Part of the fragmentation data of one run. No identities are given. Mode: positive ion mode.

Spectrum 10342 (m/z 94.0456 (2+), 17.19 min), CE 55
71.0298:17 80.9320:11 81.9965:13 90.5314:6 91.0017:62 92.0001:16 102.5096:16 104.9083:6 121.9582:55 123.9553:16 130.9584:68 132.9553:19 139.9687:10 148.9689:100 150.9659:36 166.9797:9 171.9849:19 173.9820:7

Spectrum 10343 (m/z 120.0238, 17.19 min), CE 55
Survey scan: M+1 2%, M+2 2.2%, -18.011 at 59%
50.3448:30 50.4277:32 60.9873:35 65.7042:37 65.8139:35 68.6375:35 75.1646:36 77.1213:35 77.3653:30 97.0080:100 120.0237:51

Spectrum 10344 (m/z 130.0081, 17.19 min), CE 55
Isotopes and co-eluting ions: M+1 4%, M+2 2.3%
60.9873:8 78.9978:27 97.0082:100 102.0134:4 120.0240:22

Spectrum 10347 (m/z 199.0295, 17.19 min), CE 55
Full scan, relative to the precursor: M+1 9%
74.0972:4 78.9977:17 97.0081:57 106.9924:45 114.9729:2 120.0240:6 121.0079:2 125.0028:100 130.0082:8 148.0185:8 155.9005:4 156.9744:8 157.9039:4 158.0028:2 174.9851:60 175.9846:8 176.0138:7 176.9821:3

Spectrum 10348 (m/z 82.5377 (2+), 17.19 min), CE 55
56.9656:100 58.5055:8 60.9585:5 67.5107:18 71.0298:64 71.5301:5 72.0286:6 76.5159:10 79.0186:5 80.0351:21 80.9321:6 81.0341:4 82.5378:14 88.0239:6 100.0249:18 121.9583:7 130.9583:6 148.9688:8

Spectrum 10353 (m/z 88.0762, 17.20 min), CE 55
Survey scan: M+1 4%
67.9525:1 70.0658:1 88.0763:100

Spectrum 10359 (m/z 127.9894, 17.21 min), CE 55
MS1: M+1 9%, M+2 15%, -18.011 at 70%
54.9798:23 55.9352:59 65.8897:32 84.9275:25 84.9603:48 118.0351:100 121.1088:25 124.0187:66

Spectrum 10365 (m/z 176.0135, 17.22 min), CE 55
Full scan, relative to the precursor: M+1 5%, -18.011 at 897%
60.9873:5 78.9977:33 84.9277:11 97.0081:100 106.9924:60 120.0239:10 125.0028:98 125.9538:9 130.0082:7 134.9542:9 138.0342:29 148.0187:21 148.0550:14 152.9648:9 157.9038:22 166.0291:15 166.0657:10 171.0265:5

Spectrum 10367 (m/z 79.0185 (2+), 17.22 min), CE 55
56.9656:25 60.9874:5 67.5106:4 72.9379:7 76.5159:12 85.5209:3 90.9483:5 97.0081:100 113.9639:6 120.0239:16

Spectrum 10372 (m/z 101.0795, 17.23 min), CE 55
58.0296:4 60.9873:14 69.0343:2 78.9977:37 97.0081:100 101.0795:8

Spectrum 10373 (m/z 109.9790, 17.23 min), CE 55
67.9524:6 68.9528:100 86.9934:4 100.0249:5 105.0037:12 106.9766:3

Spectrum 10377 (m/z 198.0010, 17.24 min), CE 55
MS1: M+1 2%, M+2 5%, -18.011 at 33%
78.9977:4 97.0081:16 106.9924:14 120.0237:2 125.0028:23 130.0081:2 141.0699:3 148.0186:2 152.0621:3 153.0705:5 155.9000:6 156.9745:10 168.9668:3 174.9851:100 175.9844:3 179.9904:2 186.9776:5 198.0011:17

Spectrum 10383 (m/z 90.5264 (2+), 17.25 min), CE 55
53.3179:8 54.9045:9 56.9657:31 60.8515:8 64.2347:10 67.5107:11 68.9529:50 71.3971:8 72.9379:18 87.0047:32 92.6567:9 92.7204:9 94.3839:9 98.5126:12 107.6887:8 108.9586:12 113.9641:100 131.9744:24

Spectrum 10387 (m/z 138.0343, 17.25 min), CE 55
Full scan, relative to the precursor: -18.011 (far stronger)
55.9352:100 61.0275:24 61.0872:18 65.9176:20 95.0496:23 128.9511:25

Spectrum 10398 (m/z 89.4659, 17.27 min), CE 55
55.9353:5 56.9656:8 60.9585:4 67.9525:7 68.9528:100 71.9301:2 72.0452:2 72.9379:27 77.9994:5 86.0070:3 87.0047:50

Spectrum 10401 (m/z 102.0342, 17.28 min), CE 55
60.9873:15 78.9977:39 97.0081:100

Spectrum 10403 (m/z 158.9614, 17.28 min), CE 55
55.9352:2 60.9873:4 78.9977:42 97.0081:100 106.9924:36 120.0238:8 125.0028:50 130.0082:4 148.0188:3

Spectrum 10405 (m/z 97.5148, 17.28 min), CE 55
55.9352:16 56.9430:12 56.9656:100 58.9568:5 58.9723:4 61.0464:6 67.9524:8 68.9529:27 72.9378:18 74.0762:4 77.9995:6 87.0045:8 90.9483:6 93.0173:4 93.9389:5

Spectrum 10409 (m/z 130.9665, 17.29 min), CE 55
60.9873:10 71.9300:5 72.9378:2 78.9977:31 89.9404:3 97.0081:100 99.0037:2 102.0134:3 107.9508:3 120.0239:22 122.0195:3 125.9612:4 130.9667:2

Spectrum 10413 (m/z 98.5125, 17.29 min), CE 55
56.9431:11 56.9656:100 66.0335:4 68.9529:38 72.9379:24 77.0528:3 87.0046:9 96.0100:5

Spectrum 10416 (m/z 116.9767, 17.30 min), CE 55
58.0660:9 59.0738:10 60.9873:3 70.0658:3 74.9382:4 78.9977:22 92.9486:2 97.0081:100 102.0135:2

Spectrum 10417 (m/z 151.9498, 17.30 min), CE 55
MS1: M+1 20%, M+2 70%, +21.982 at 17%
68.9529:100 70.9426:11 82.0145:4 84.9445:7 86.9933:14 88.9531:4 100.0249:25 100.9393:4 101.0256:4 105.0038:32 106.0047:4 107.9603:48 111.9688:7 118.0352:8 118.9844:8 123.0142:4 127.9893:7 128.0196:18

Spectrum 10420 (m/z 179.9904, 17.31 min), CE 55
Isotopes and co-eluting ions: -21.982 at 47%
151.9081:5 152.0623:6 152.9069:3 153.0700:14 156.9746:9 156.9865:3 174.9851:100 178.0779:43

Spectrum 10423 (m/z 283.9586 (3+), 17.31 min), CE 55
84.9603:49 125.0029:20 155.9000:69 198.9557:19 200.9714:20 204.9268:25 210.9556:21 216.9662:33 219.9160:17 232.9216:100 238.9507:34 254.9449:26 256.9611:41 258.9565:19 262.9717:19 272.9562:32 274.9097:33 300.9510:48

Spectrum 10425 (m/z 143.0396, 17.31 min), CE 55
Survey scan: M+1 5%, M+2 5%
60.9873:31 78.9977:56 97.0080:93 113.1423:16 120.0240:100 136.9194:17 138.0342:75

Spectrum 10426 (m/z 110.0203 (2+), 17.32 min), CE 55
67.0550:2 67.9525:8 68.4532:19 68.9529:100 71.4016:2 82.0146:4 86.9934:8 89.4661:2 96.5313:4 98.4712:5 100.0248:8 105.0037:11 106.9766:4 107.4764:11 116.4815:12 128.0193:3 154.9076:3 207.2353:4

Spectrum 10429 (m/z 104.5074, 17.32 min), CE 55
60.9872:5 62.9299:54 63.9294:3 78.9977:18 97.0081:100 99.0038:7

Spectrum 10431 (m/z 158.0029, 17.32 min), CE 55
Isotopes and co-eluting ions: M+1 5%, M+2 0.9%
60.9872:4 78.9978:42 97.0082:100 106.9924:40 120.0240:7 125.0028:56 130.0082:4 148.0187:3

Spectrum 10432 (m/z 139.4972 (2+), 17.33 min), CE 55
54.9478:11 57.9356:19 65.9603:9 69.0344:9 70.9427:25 71.3042:9 80.9458:14 82.3186:9 88.9530:12 98.8981:87 111.9689:37 116.9668:56 116.9716:51 155.9003:19 156.9873:16 157.9352:13 174.9851:100 206.6733:19

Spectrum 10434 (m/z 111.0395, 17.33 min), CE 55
68.9529:100 70.0659:7 70.9426:79 86.9933:17 88.9530:34 100.0248:11 105.0037:22 106.0045:10

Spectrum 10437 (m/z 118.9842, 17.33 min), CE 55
58.0660:100 59.0738:87 65.9106:4 66.0271:5 68.9528:18 76.9336:7 78.9977:16 91.0549:29 97.0082:79 102.0136:4 114.9719:4

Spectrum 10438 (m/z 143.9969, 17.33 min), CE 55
56.0756:20 61.0746:23 62.9299:30 65.9330:27 65.9628:20 84.9603:55 97.0083:100 120.0239:70 121.9666:49 122.0198:24 138.0343:66

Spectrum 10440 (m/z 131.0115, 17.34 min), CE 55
60.9873:5 71.9300:5 78.9977:22 89.9405:2 97.0081:100 99.0038:3 102.0135:3 107.9509:3 120.0239:24 122.0195:4 125.9613:3

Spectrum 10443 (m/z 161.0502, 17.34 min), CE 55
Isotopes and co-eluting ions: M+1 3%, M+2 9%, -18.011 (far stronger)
78.9978:2 97.0081:6 120.0239:9 138.0343:100 161.0502:12

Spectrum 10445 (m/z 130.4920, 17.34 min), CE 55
60.9873:8 78.9977:28 97.0081:100 102.0136:3 120.0239:23

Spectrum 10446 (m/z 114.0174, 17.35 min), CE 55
72.9379:100 90.9483:34 108.9588:4

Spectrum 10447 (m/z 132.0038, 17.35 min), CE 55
60.9873:6 71.9300:14 72.9378:6 78.9977:24 80.9320:4 80.9935:5 82.9289:6 90.9038:20 97.0081:100 99.0038:79 104.0093:5 104.9083:17 107.9509:10 120.0239:16 121.0273:4 122.0195:99 123.9550:3 125.9615:8

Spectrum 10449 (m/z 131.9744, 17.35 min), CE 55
60.9873:5 71.9300:20 72.9379:7 78.9977:23 80.9321:9 82.9288:4 89.9405:6 90.9038:19 97.0081:100 98.9423:4 99.0038:68 104.9083:14 107.9508:16 120.0239:21 121.0272:4 121.9581:4 122.0196:90 125.9613:14

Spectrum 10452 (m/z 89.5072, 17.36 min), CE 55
55.9352:4 56.9656:15 60.9585:4 67.9526:6 68.9528:100 71.9301:3 72.0451:5 72.9379:32 77.9994:7 86.0069:2 87.0046:62

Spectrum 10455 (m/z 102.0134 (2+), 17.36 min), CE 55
60.9873:15 78.9977:40 97.0081:100 102.0136:2 120.0239:19

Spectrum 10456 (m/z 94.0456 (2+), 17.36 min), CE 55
71.0298:11 80.9320:10 81.9966:7 90.5314:9 91.0017:69 91.4820:10 92.0001:21 100.4871:8 102.5097:23 104.9082:8 121.9581:50 123.9552:15 130.9584:56 132.9552:21 139.9686:7 148.9689:100 150.9657:31 171.9849:24

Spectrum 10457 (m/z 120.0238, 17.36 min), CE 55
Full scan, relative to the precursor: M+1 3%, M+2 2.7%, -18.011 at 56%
56.9634:28 65.0401:28 78.9976:49 97.0082:100 109.9131:24 120.0239:56

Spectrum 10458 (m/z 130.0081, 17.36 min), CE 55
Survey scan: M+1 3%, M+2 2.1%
60.9873:10 78.9977:28 97.0081:100 102.0135:3 120.0239:24

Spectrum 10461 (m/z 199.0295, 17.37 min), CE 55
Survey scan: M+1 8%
74.0971:3 78.9977:21 97.0082:67 106.9924:51 120.0237:7 121.0079:3 125.0028:92 130.0081:4 148.0186:9 154.0735:3 155.9000:3 156.9743:11 158.0031:3 174.9851:100 175.9846:12 176.0135:8 176.9810:5 194.0247:3

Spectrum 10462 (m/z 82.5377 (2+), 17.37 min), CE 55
56.9656:100 58.5054:7 60.9584:5 62.0247:6 67.5107:16 71.0298:94 71.5303:8 72.0286:7 76.5159:11 77.0093:4 80.0351:17 80.9322:8 82.5377:22 100.0250:23 118.0354:6 121.9582:8 130.9586:7 148.9690:10

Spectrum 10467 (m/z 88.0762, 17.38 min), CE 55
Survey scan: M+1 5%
61.0669:1 65.0835:1 67.9526:1 70.0658:1 88.0763:100

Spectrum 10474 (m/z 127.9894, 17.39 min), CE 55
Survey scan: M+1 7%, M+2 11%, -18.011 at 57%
55.9352:92 69.9347:49 84.9603:47 85.0516:55 86.9563:41 97.0080:49 118.0352:100 124.0188:68

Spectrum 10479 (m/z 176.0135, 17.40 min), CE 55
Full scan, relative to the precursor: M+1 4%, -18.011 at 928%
60.9873:4 78.9977:29 84.9277:8 97.0081:97 102.9381:3 106.9924:65 120.0239:10 125.0028:100 125.9537:7 130.0082:9 138.0343:20 148.0186:20 148.0549:12 152.9645:5 157.9036:16 166.0295:11 166.0658:7 171.0265:6

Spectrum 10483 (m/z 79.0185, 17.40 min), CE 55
51.9253:2 53.0029:3 56.7225:3 56.7587:3 56.9656:100 58.5053:3 60.0451:6 60.9873:13 61.0994:3 63.9985:3 65.9939:3 67.5107:12 71.4835:3 72.9378:17 74.4859:3 76.5158:24 79.0185:6 79.0219:4

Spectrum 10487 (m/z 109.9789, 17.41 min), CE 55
67.9525:5 68.9528:100 68.9829:2 86.9934:7 100.0249:7 105.0037:13

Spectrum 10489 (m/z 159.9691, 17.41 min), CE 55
55.9352:17 56.9430:4 72.9378:15 78.9977:28 90.9482:7 97.0081:100 106.9924:21 107.9958:5 108.9967:3 113.9640:14 120.0238:17 125.0028:31 126.0062:10 127.0070:5 128.9509:5 131.9745:8 138.0343:67 148.0186:3

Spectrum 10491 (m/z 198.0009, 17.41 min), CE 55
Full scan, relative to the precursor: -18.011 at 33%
78.9977:3 97.0081:13 106.9923:8 125.0028:16 148.0188:2 152.0622:3 153.0703:5 155.8998:3 156.9744:10 168.9671:2 174.9850:100 175.9845:2 179.9903:2 186.9774:3 198.0010:12

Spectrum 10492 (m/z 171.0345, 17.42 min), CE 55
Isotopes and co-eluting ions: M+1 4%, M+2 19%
60.9873:4 72.0451:8 78.9977:24 80.9320:3 89.0716:5 89.9404:3 97.0081:100 102.0135:6 107.9508:5 120.0239:37 130.0082:11 130.9667:4 138.0343:5 139.0184:3 143.0396:4 148.0186:12 148.9692:3 148.9772:5

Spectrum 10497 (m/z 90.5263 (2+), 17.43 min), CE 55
56.2582:4 56.9656:23 57.9929:4 67.5107:9 67.9023:4 68.9528:38 70.6987:4 72.9378:22 77.9993:5 80.1709:4 87.0047:32 108.9587:4 113.9640:100 114.9678:4 115.9645:6 122.0211:4 131.9744:24 146.9254:4

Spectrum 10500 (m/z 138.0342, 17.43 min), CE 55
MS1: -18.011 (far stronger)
50.0016:21 55.9353:100 56.9657:22 67.9074:20 67.9695:24 95.0862:44 113.0940:21 114.9713:59 119.1511:25 138.0345:34

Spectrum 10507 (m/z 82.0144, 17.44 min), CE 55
56.9656:100 62.0247:2 71.0298:38 79.0185:4 79.0549:6 80.0350:8 82.0144:2

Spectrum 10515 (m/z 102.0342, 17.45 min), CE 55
60.9873:14 78.9977:37 97.0081:100

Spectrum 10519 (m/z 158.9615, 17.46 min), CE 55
55.9352:2 60.9873:4 78.9977:40 97.0082:100 106.9924:39 120.0239:8 125.0028:56 130.0081:5 148.0188:3

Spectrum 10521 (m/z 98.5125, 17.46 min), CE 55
56.9431:23 56.9656:100 68.9528:59 72.9379:24 87.0047:12

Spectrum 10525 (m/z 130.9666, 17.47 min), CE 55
60.9873:11 71.9301:5 72.9379:3 78.9977:30 80.9321:2 89.9407:2 97.0081:100 99.0037:3 102.0135:3 107.9509:4 120.0238:19 122.0196:2 125.9612:2

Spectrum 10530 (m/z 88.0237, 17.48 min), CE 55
66.9525:55 67.9525:80 70.0659:100 86.0071:48 88.0220:46

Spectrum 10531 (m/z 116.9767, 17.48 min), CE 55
58.0660:17 59.0738:19 60.9873:4 67.9525:2 70.0659:7 72.9378:2 74.9382:8 76.9336:4 78.9978:15 92.9486:5 97.0081:100 111.0237:2 115.0546:3

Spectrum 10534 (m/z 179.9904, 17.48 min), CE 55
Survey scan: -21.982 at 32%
151.9082:4 152.0622:7 152.9069:2 153.0701:17 156.9746:9 174.9851:100 178.0779:49

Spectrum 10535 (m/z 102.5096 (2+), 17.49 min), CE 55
60.9873:15 78.9977:41 97.0081:100 120.0239:18

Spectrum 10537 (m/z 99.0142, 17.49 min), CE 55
56.9431:15 56.9656:43 58.0296:100 61.0886:8 68.9527:67 69.0343:73 71.0500:12 71.9959:8 72.9379:24 82.0657:24 87.0047:25 96.0099:10

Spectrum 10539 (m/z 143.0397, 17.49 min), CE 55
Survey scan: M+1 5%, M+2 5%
60.9873:20 65.8978:11 65.9070:8 70.8857:8 78.9978:41 84.9604:10 97.0081:100 120.0239:74 138.0343:52

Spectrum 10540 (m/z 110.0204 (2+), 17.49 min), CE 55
67.9357:4 67.9525:5 68.4532:18 68.5845:2 68.9528:100 68.9830:3 77.6705:2 86.9933:12 96.5314:3 98.4712:8 100.0248:11 105.0038:19 107.4764:15 116.4814:10 118.9843:3 123.0145:2 154.9074:4 207.2321:5

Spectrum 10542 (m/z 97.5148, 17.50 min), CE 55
55.9352:30 56.9430:17 56.9656:100 64.9692:6 65.9314:6 68.9528:39 72.9379:29 78.9976:6 80.9798:8 87.0046:23

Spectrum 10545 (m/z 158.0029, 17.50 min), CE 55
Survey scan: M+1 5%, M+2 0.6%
60.9872:3 78.9977:40 97.0081:100 106.9924:44 120.0239:7 125.0027:58 130.0081:5 148.0187:4

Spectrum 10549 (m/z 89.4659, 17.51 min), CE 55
55.9352:6 56.9656:13 60.9584:6 67.9525:8 68.9528:100 70.9426:3 71.9300:3 72.0451:8 72.9378:38 77.9994:7 86.0070:4 87.0046:77

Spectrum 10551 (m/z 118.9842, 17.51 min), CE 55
51.9769:3 58.0660:100 59.0738:87 60.0769:3 60.9873:7 68.9528:31 76.9337:6 78.9978:17 91.0548:39 97.0081:81 97.0912:3 102.0134:5 113.9641:3 118.9842:3

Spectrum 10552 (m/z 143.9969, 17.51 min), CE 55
77.9295:22 78.9977:56 80.9534:21 84.9602:30 97.0080:78 97.0115:35 120.0238:100 121.9663:65 122.0193:40 129.9531:22 138.0341:43

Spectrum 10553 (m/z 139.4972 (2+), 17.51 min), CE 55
54.9477:12 57.9357:8 69.0343:17 70.9426:19 80.9456:13 88.9529:12 98.8980:52 98.9563:7 111.9688:29 115.9707:8 116.9665:82 116.9722:36 129.9791:15 156.9873:8 157.9349:12 174.9852:100 198.0011:16 205.9278:19

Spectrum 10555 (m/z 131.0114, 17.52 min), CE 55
60.9873:6 71.9301:6 78.9977:23 89.9405:2 97.0081:100 99.0038:2 102.0135:3 107.9509:4 120.0239:23 122.0196:4 125.9613:3

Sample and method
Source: Bacteroides thetaiotaomicron
MS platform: Thermo Q-Exactive HF
Sample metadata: material: microbial cells; time: 24 h; method: Fmoc-derivatization-LC-HRMS; strain: ATCC 29148; treatment: 13C-labelled inulin tracer
Project: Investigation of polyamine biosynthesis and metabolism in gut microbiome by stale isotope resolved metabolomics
